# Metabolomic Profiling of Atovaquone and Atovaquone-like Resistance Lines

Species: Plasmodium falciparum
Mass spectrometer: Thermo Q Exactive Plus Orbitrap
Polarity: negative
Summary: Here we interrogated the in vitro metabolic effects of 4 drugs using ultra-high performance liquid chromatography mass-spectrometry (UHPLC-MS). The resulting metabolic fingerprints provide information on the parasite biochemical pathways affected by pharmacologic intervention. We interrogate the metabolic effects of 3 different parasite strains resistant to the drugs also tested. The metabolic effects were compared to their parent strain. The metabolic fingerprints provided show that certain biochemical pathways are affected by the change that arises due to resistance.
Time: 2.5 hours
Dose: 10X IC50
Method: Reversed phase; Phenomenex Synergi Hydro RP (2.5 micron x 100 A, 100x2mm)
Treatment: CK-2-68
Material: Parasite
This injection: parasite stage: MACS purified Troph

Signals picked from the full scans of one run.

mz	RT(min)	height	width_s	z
439.159	14.82	1.1e6	7	1
395.111	14.82	7.9e5	7	1
127.076	14.83	8.3e5	9	1
171.066	14.84	6.4e6	7	1
481.977	14.89	3.4e6	6	1
579.027	14.91	1.2e6	5	1
187.098	14.91	1.1e6	9	1
170.082	14.92	7.0e6	7	1
286.934	14.92	3.7e6	10	1
156.103	14.92	1.8e6	29	1
115.921	14.92	1.4e6	28	-
116.929	14.96	1.1e6	16	-
162.982	14.96	8.2e5	5	-
159.066	14.96	7.5e5	13	1
530.911	14.97	2.1e7	7	1
185.082	14.97	1.3e6	7	1
552.893	14.98	1.4e6	8	1
264.952	14.99	2.1e8	10	1
166.975	14.99	4.5e6	11	1
563.094	15.02	7.7e5	7	1
595.276	15.03	2.4e6	6	1
457.244	15.03	9.3e5	9	-
130.944	15.03	1.7e6	29	-
297.134	15.06	6.1e7	9	1
357.156	15.06	5.4e7	9	1
244.155	15.06	3.1e6	7	1
343.140	15.06	2.1e6	9	1
385.187	15.06	1.4e6	9	1
163.061	15.06	9.6e5	7	1
388.945	15.07	2.4e6	6	1
744.084	15.07	8.9e5	6	1
482.962	15.09	1.3e7	8	1
521.983	15.09	5.7e6	8	1
345.133	15.09	1.3e6	12	1
400.945	15.09	9.1e5	6	1
402.995	15.09	8.0e5	7	1
333.111	15.10	1.1e7	13	1
246.941	15.10	1.7e6	6	1
771.948	15.10	1.5e6	6	1
360.130	15.10	1.5e6	14	1
401.561	15.10	8.5e5	5	2
154.124	15.14	9.1e5	9	1
335.099	15.14	7.5e5	8	-
507.993	15.16	2.7e6	13	1
505.988	15.17	8.3e7	14	-
426.023	15.17	2.9e6	12	1
252.491	15.17	1.2e6	12	1
480.982	15.19	1.6e6	9	1
506.991	15.20	1.0e7	13	-
157.087	15.27	1.1e6	17	-
242.140	15.27	9.7e5	9	1
527.970	15.28	1.7e6	25	-
174.113	15.28	1.1e6	9	-
288.182	15.29	3.2e6	11	1
274.166	15.29	1.3e6	14	1
145.087	15.32	4.2e6	19	-
489.994	15.32	2.2e6	13	1
200.129	15.32	7.6e5	8	1
214.181	15.33	2.5e6	18	1
186.114	15.33	1.3e6	7	1
228.160	15.33	1.3e6	16	1
160.106	15.33	8.6e5	19	1
275.069	15.35	2.1e6	7	1
198.114	15.35	1.0e6	7	1
187.098	15.41	1.7e6	8	1
286.239	15.47	1.1e7	8	1
272.114	15.50	1.0e6	4	1
297.134	15.59	1.6e7	7	1
357.156	15.59	1.5e7	7	1
333.111	15.59	1.8e6	8	1
603.262	15.59	1.4e6	6	1
343.140	15.59	1.0e6	7	1
388.271	15.81	8.1e5	10	1
319.213	15.84	4.5e6	8	1
357.313	16.02	1.6e6	16	1
286.239	16.04	2.0e6	11	1
634.322	16.14	1.3e6	8	1
318.154	16.30	8.1e5	9	1
445.700	16.36	1.0e6	8	2
892.407	16.36	7.5e5	8	1
286.239	16.58	2.7e6	10	1
406.279	16.60	1.1e6	21	1
300.254	16.64	2.2e7	11	1
317.245	16.64	1.9e6	8	1
459.381	16.64	8.1e5	8	1
529.422	16.71	9.0e5	8	1
288.182	16.72	7.9e6	10	1
359.292	16.78	7.2e5	11	1
270.244	16.81	4.6e6	14	1
284.223	16.82	1.7e6	9	1
272.187	16.88	1.3e6	9	1
318.154	16.97	7.7e5	9	1
294.133	16.97	7.4e5	9	1
353.049	17.00	7.0e6	7	1
399.323	17.05	1.8e6	12	1
401.339	17.11	1.0e6	11	1
254.140	17.15	2.8e6	8	1
353.281	17.15	1.4e6	9	1
275.027	17.16	2.3e7	7	1
551.060	17.16	1.1e6	6	1
